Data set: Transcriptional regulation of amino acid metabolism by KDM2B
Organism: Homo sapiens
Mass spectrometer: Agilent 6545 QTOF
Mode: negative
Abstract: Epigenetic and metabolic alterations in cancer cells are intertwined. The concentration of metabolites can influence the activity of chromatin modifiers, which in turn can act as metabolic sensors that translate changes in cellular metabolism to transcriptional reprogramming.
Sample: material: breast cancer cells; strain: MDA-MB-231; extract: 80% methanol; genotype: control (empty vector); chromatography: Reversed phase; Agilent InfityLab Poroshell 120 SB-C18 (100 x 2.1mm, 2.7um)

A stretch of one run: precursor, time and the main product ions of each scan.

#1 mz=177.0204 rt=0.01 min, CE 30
strong (>30%): 101.0036
medium (5-30%): 78.9573 100.0077 131.0150 133.0292 141.8673 146.0257 175.0036 177.0195
weak (<5%): 92.9947 113.0008 134.0246 158.9247 174.0069

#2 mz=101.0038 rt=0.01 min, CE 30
strong (>30%): 101.0034
medium (5-30%): 57.7741 71.9732 82.2958

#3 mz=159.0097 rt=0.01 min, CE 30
strong (>30%): 159.0102
medium (5-30%): 100.0077 101.0035 130.9825
weak (<5%): 62.8860 88.9906 97.0644 102.9878 114.9874

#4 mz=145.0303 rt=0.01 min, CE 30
strong (>30%): 145.0302
medium (5-30%): 55.0422 78.0987 87.0244 101.0036

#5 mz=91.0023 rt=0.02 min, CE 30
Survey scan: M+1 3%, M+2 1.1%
strong (>30%): 55.1070 72.9916

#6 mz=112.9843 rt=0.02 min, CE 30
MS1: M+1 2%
strong (>30%): 68.9942
medium (5-30%): 112.9848
weak (<5%): 50.8671 52.6935 63.9159 64.8315 65.6028 71.3552

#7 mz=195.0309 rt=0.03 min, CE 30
strong (>30%): 160.8403
medium (5-30%): 89.0034
weak (<5%): 61.0087 75.0074 92.9275 116.9981 130.9909 134.0246 146.0259 158.8449 164.0370 190.9990 193.0153 195.0301

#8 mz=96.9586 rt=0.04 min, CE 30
strong (>30%): 78.9574 96.9584
weak (<5%): 71.3306 79.9554

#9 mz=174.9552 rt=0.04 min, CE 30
strong (>30%): 101.0037 146.0260 146.9594
medium (5-30%): 72.9917 75.0068 100.0068 118.9649 131.0137 145.0288
weak (<5%): 58.0458 94.0308 116.8602 117.0353 130.0181

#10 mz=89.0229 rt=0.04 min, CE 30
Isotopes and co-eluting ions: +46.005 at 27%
strong (>30%): 89.0233
medium (5-30%): 50.8396 60.9915 72.9916

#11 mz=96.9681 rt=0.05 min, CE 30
strong (>30%): 78.9574
medium (5-30%): 70.9487 79.9559

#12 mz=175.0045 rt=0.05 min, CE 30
strong (>30%): 101.0036 146.0258 146.9593
medium (5-30%): 72.9916 100.0077 118.9647 130.9424 145.0288
weak (<5%): 75.0074 84.0871 130.0181 132.0338 147.9630

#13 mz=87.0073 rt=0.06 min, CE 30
strong (>30%): 59.0787 64.7563 87.0075

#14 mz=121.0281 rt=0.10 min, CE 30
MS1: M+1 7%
strong (>30%): 121.0281
medium (5-30%): 71.6954
weak (<5%): 52.2200 55.0919 56.3976 56.6823 95.4751 103.9974 105.2397

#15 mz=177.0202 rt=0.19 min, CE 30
strong (>30%): 101.0036 146.0259
medium (5-30%): 78.9574 100.0078 131.0152 133.0295 141.8676 175.0038 177.0194
weak (<5%): 92.9938 113.0008 132.0338 134.0246 174.0090

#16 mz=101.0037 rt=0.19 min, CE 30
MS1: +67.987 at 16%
strong (>30%): 101.0035
medium (5-30%): 71.2712 79.9123 97.1470

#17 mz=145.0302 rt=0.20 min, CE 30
strong (>30%): 145.0301
medium (5-30%): 55.9421 58.9665 71.9709 87.0244 101.0036 130.1095 133.9496

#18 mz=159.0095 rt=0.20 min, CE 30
strong (>30%): 159.0102
medium (5-30%): 100.0075 101.0037 130.9824
weak (<5%): 57.0329 72.9916 97.0644

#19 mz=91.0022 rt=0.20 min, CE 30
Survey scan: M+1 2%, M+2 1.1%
strong (>30%): 58.7301 61.0069 70.0260

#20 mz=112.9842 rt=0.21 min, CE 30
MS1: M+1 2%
strong (>30%): 68.9943
medium (5-30%): 112.9848
weak (<5%): 56.5611 64.4912 69.9976 70.6369 71.3535

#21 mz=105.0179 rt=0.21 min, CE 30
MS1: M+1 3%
strong (>30%): 72.9917 105.0179
medium (5-30%): 59.0124 75.0074
weak (<5%): 78.9294

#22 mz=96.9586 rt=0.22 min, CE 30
strong (>30%): 78.9574 96.9584
weak (<5%): 79.9556

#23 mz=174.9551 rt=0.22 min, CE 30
strong (>30%): 101.0037 146.9594
medium (5-30%): 72.9917 75.0074 100.0078 118.9646 130.9429 145.0286 146.0259
weak (<5%): 103.9190 117.0353 132.0338

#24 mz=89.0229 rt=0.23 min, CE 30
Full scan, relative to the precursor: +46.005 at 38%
strong (>30%): 89.0234
medium (5-30%): 59.0125 60.9915 72.9910

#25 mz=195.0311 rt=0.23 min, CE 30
strong (>30%): 160.8402
weak (<5%): 61.0087 89.0035 92.9275 116.9993 130.9911 158.8449 193.0153

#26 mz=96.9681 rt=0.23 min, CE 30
strong (>30%): 78.9574
medium (5-30%): 79.9556
weak (<5%): 71.3420

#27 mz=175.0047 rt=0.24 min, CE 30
strong (>30%): 101.0037 146.0259 146.9594
medium (5-30%): 72.9918 75.0074 100.0079 118.9647 130.9426 145.0285
weak (<5%): 103.9190 117.0353 133.1328 147.9630

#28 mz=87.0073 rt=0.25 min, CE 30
strong (>30%): 50.3779 53.3845 58.1454 63.3416 87.0075
medium (5-30%): 55.7674 57.6656

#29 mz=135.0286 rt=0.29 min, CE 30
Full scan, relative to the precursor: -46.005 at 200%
strong (>30%): 55.9607 75.0074 135.0295

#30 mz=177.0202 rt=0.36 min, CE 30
strong (>30%): 101.0036 146.0259
medium (5-30%): 78.9577 100.0079 131.0139 133.0294 141.8675 175.0040 177.0201
weak (<5%): 57.9968 58.9931 113.0008 158.9247 174.0090
